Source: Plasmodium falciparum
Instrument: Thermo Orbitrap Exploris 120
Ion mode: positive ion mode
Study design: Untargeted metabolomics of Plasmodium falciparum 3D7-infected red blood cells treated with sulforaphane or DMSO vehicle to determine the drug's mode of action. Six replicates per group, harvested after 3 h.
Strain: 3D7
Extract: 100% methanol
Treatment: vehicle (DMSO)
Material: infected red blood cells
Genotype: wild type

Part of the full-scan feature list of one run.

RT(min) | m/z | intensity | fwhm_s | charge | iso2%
2.60 | 939.297 | 1.4e6 | 6 | - | -
2.60 | 824.390 | 1.3e6 | 6 | - | -
2.60 | 708.572 | 1.2e6 | 8 | - | -
2.62 | 658.917 | 2.6e6 | 28 | - | -
2.62 | 652.504 | 2.5e6 | 8 | - | -
2.62 | 631.845 | 2.2e6 | 16 | - | -
2.62 | 697.939 | 1.9e6 | 19 | - | -
2.62 | 614.590 | 1.8e6 | 15 | - | -
2.62 | 754.363 | 1.8e6 | 11 | - | -
2.62 | 696.440 | 1.7e6 | 8 | - | -
2.62 | 768.982 | 1.4e6 | 7 | - | -
2.62 | 627.065 | 1.3e6 | 7 | - | -
2.62 | 632.584 | 1.2e6 | 13 | - | -
2.62 | 672.607 | 1.2e6 | 8 | - | -
2.62 | 796.372 | 1.1e6 | 6 | - | -
2.63 | 706.945 | 2.7e6 | 18 | - | -
2.63 | 681.097 | 2.7e6 | 13 | - | -
2.63 | 624.214 | 2.6e6 | 6 | - | -
2.63 | 709.890 | 2.6e6 | 21 | - | -
2.63 | 644.590 | 2.5e6 | 13 | - | -
2.63 | 651.635 | 2.4e6 | 22 | - | -
2.63 | 614.389 | 2.3e6 | 14 | - | -
2.63 | 656.233 | 2.1e6 | 30 | - | -
2.63 | 714.783 | 2.1e6 | 17 | - | -
2.63 | 807.755 | 2.0e6 | 19 | - | -
2.63 | 672.516 | 2.0e6 | 8 | - | -
2.63 | 774.485 | 2.0e6 | 11 | - | -
2.63 | 660.508 | 1.9e6 | 18 | - | -
2.63 | 813.133 | 1.8e6 | 14 | - | -
2.63 | 785.614 | 1.8e6 | 18 | - | -
2.63 | 807.505 | 1.7e6 | 16 | - | -
2.63 | 754.475 | 1.7e6 | 5 | - | -
2.63 | 631.957 | 1.7e6 | 10 | - | -
2.63 | 720.454 | 1.6e6 | 20 | - | -
2.63 | 663.420 | 1.6e6 | 13 | - | -
2.63 | 720.344 | 1.4e6 | 8 | - | -
2.63 | 783.490 | 1.3e6 | 7 | - | -
2.63 | 741.591 | 1.2e6 | 16 | - | -
2.63 | 690.507 | 1.2e6 | 17 | - | -
2.65 | 671.314 | 2.7e6 | 18 | - | -
2.65 | 666.422 | 2.5e6 | 16 | - | -
2.65 | 769.232 | 2.5e6 | 11 | - | -
2.65 | 626.953 | 2.4e6 | 18 | - | -
2.65 | 708.446 | 2.4e6 | 22 | - | -
2.65 | 719.578 | 2.4e6 | 11 | - | -
2.65 | 725.012 | 2.3e6 | 25 | - | -
2.65 | 752.474 | 2.0e6 | 10 | - | -
2.65 | 624.487 | 2.0e6 | 11 | - | -
2.65 | 758.225 | 2.0e6 | 25 | - | -
2.65 | 628.581 | 1.7e6 | 13 | - | -
2.65 | 754.252 | 1.7e6 | 24 | - | -
2.65 | 700.663 | 1.1e6 | 6 | - | -
2.66 | 785.492 | 2.4e6 | 20 | - | -
2.66 | 695.215 | 2.3e6 | 22 | 3 | -
2.66 | 720.253 | 2.2e6 | 5 | - | -
2.66 | 636.625 | 2.2e6 | 18 | 3 | -
2.66 | 636.301 | 2.2e6 | 26 | 2 | -
2.66 | 744.245 | 2.1e6 | 12 | - | -
2.66 | 664.511 | 2.1e6 | 18 | - | -
2.66 | 769.107 | 2.0e6 | 12 | - | -
2.66 | 768.815 | 1.7e6 | 5 | - | -
2.66 | 818.762 | 1.7e6 | 14 | - | -
2.66 | 754.029 | 1.7e6 | 14 | - | -
2.66 | 636.129 | 1.5e6 | 11 | - | -
2.66 | 672.225 | 1.3e6 | 10 | - | -
2.68 | 754.140 | 2.6e6 | 22 | - | -
2.68 | 680.830 | 2.6e6 | 13 | - | -
2.68 | 791.245 | 2.4e6 | 19 | - | -
2.68 | 734.350 | 2.3e6 | 18 | - | -
2.68 | 796.498 | 2.3e6 | 21 | - | -
2.68 | 636.586 | 2.2e6 | 12 | - | -
2.68 | 664.329 | 2.1e6 | 25 | - | -
2.68 | 739.353 | 2.1e6 | 17 | - | -
2.68 | 763.923 | 1.9e6 | 15 | - | -
2.68 | 648.593 | 1.9e6 | 7 | - | -
2.68 | 761.542 | 1.9e6 | 16 | - | -
2.68 | 686.100 | 1.8e6 | 16 | - | -
2.68 | 620.302 | 1.7e6 | 22 | - | -
2.68 | 715.750 | 1.6e6 | 19 | - | -
2.68 | 749.471 | 1.6e6 | 27 | - | -
2.70 | 624.396 | 2.5e6 | 18 | - | -
2.70 | 742.574 | 2.5e6 | 80 | - | -
2.70 | 667.121 | 2.4e6 | 38 | - | -
2.70 | 729.458 | 2.4e6 | 14 | 3 | -
2.70 | 664.237 | 2.3e6 | 24 | - | -
2.70 | 704.998 | 2.2e6 | 15 | 3 | -
2.70 | 656.638 | 2.1e6 | 5 | - | -
2.70 | 702.844 | 2.1e6 | 18 | - | -
2.70 | 724.566 | 2.1e6 | 6 | - | -
2.70 | 734.796 | 2.1e6 | 21 | - | -
2.70 | 636.221 | 2.0e6 | 18 | - | -
2.70 | 641.308 | 1.9e6 | 17 | - | -
2.70 | 813.510 | 1.7e6 | 16 | - | -
2.70 | 684.432 | 1.7e6 | 16 | - | -
2.70 | 654.615 | 1.7e6 | 11 | - | -
2.70 | 829.517 | 1.7e6 | 4 | - | -
2.70 | 724.956 | 1.6e6 | 21 | - | -
2.70 | 901.562 | 1.6e6 | 9 | - | -
2.70 | 741.466 | 1.5e6 | 16 | - | -
2.70 | 622.061 | 1.4e6 | 9 | - | -
2.70 | 656.597 | 1.4e6 | 5 | - | -
2.71 | 739.576 | 2.5e6 | 26 | - | -
2.71 | 707.146 | 2.1e6 | 10 | - | -
2.71 | 749.248 | 2.0e6 | 26 | - | -
2.71 | 687.576 | 1.6e6 | 8 | - | -
2.73 | 627.898 | 2.7e6 | 22 | 2 | -
2.73 | 680.328 | 2.6e6 | 23 | - | -
2.73 | 694.038 | 2.6e6 | 21 | - | -
2.73 | 656.506 | 2.5e6 | 26 | - | -
2.73 | 624.214 | 2.4e6 | 11 | - | -
2.73 | 759.033 | 2.4e6 | 13 | - | -
2.73 | 620.393 | 2.3e6 | 24 | - | -
2.73 | 695.773 | 1.7e6 | 35 | - | -
2.73 | 648.228 | 1.7e6 | 10 | - | -
2.73 | 640.588 | 1.6e6 | 19 | - | -
2.73 | 689.134 | 1.3e6 | 10 | - | -
2.73 | 785.366 | 1.3e6 | 14 | 2 | -
2.73 | 692.437 | 1.1e6 | 9 | - | -
2.74 | 757.975 | 2.5e6 | 19 | - | -
2.74 | 644.317 | 2.4e6 | 16 | - | -
2.74 | 660.235 | 2.3e6 | 16 | - | -
2.74 | 623.596 | 2.3e6 | 15 | - | -
2.74 | 627.497 | 2.2e6 | 19 | 2 | -
2.74 | 711.247 | 2.0e6 | 20 | - | -
2.74 | 829.768 | 1.8e6 | 12 | - | -
2.74 | 715.340 | 1.8e6 | 6 | - | -
2.74 | 739.799 | 1.7e6 | 22 | - | -
2.74 | 857.534 | 1.6e6 | 13 | - | -
2.74 | 632.492 | 1.6e6 | 14 | - | -
2.74 | 716.559 | 1.6e6 | 78 | - | -
2.74 | 730.015 | 1.4e6 | 8 | - | -
2.74 | 829.893 | 1.3e6 | 7 | - | -
2.74 | 627.065 | 1.3e6 | 11 | - | -
2.76 | 636.313 | 2.7e6 | 6 | - | -
2.76 | 648.410 | 2.7e6 | 18 | - | -
2.76 | 668.331 | 2.4e6 | 18 | - | -
2.76 | 684.731 | 2.4e6 | 17 | - | -
2.76 | 618.993 | 2.4e6 | 20 | - | -
2.76 | 623.495 | 2.4e6 | 23 | - | -
2.76 | 744.356 | 2.0e6 | 15 | 3 | -
2.77 | 668.513 | 2.7e6 | 16 | - | -
2.77 | 724.678 | 2.7e6 | 26 | - | -
2.77 | 666.311 | 2.6e6 | 16 | - | -
2.77 | 641.406 | 2.5e6 | 22 | - | -
2.77 | 636.736 | 2.4e6 | 16 | - | -
2.77 | 664.602 | 2.2e6 | 12 | - | -
2.77 | 724.456 | 2.1e6 | 9 | 3 | -
2.77 | 693.537 | 2.0e6 | 9 | - | -
2.77 | 658.215 | 2.0e6 | 12 | - | -
2.77 | 802.252 | 1.9e6 | 15 | - | -
2.77 | 725.235 | 1.9e6 | 10 | - | -
2.77 | 768.981 | 1.7e6 | 9 | - | -
2.77 | 720.231 | 1.6e6 | 9 | - | -
2.77 | 626.842 | 1.6e6 | 23 | - | -
2.77 | 648.684 | 1.2e6 | 13 | - | -
2.79 | 739.687 | 2.4e6 | 8 | - | -
2.79 | 663.319 | 2.2e6 | 11 | - | -
2.79 | 676.528 | 2.1e6 | 15 | - | -
2.79 | 644.681 | 1.6e6 | 12 | - | -
2.79 | 719.674 | 1.5e6 | 9 | - | -
2.79 | 689.736 | 1.2e6 | 19 | - | -
2.79 | 89.955 | 8.5e5 | 35 | - | -
2.80 | 764.034 | 2.7e6 | 10 | - | -
2.80 | 734.685 | 2.7e6 | 32 | - | -
2.80 | 689.537 | 2.7e6 | 25 | - | -
2.80 | 646.298 | 2.1e6 | 7 | - | -
2.80 | 672.243 | 2.1e6 | 6 | - | -
2.80 | 720.153 | 2.0e6 | 9 | - | -
2.80 | 769.107 | 1.9e6 | 12 | - | -
2.80 | 759.143 | 1.6e6 | 11 | - | -
2.80 | 702.943 | 1.3e6 | 9 | - | -
2.80 | 610.088 | 1.2e6 | 8 | - | -
2.80 | 724.757 | 1.1e6 | 5 | - | -
2.82 | 668.422 | 2.6e6 | 33 | - | -
2.82 | 698.440 | 2.1e6 | 22 | - | -
2.82 | 813.258 | 1.9e6 | 27 | - | -
2.82 | 653.813 | 1.7e6 | 9 | - | -
2.82 | 711.548 | 1.7e6 | 10 | - | -
2.82 | 711.649 | 9.8e5 | 8 | - | -
2.83 | 646.409 | 2.6e6 | 26 | - | -
2.83 | 763.729 | 2.3e6 | 9 | - | -
2.83 | 618.892 | 2.2e6 | 26 | - | -
2.83 | 692.525 | 2.0e6 | 9 | - | -
2.83 | 818.636 | 1.3e6 | 11 | - | -
2.83 | 656.779 | 1.2e6 | 10 | - | -
2.83 | 710.447 | 1.1e6 | 14 | - | -
2.83 | 705.667 | 8.6e5 | 11 | - | -
2.85 | 631.900 | 2.2e6 | 22 | - | -
2.85 | 705.557 | 1.7e6 | 15 | - | -
2.85 | 761.529 | 1.2e6 | 10 | - | -
2.85 | 766.576 | 1.1e6 | 31 | - | -
2.85 | 789.547 | 8.8e5 | 5 | - | -
2.86 | 628.216 | 2.1e6 | 7 | - | -
2.86 | 711.148 | 1.5e6 | 6 | - | -
2.86 | 774.485 | 1.5e6 | 7 | - | -
2.86 | 791.120 | 1.3e6 | 12 | - | -
2.86 | 741.717 | 9.4e5 | 6 | - | -
2.86 | 813.008 | 8.6e5 | 9 | - | -
2.89 | 628.307 | 2.1e6 | 28 | - | -
2.89 | 694.138 | 1.5e6 | 10 | - | -
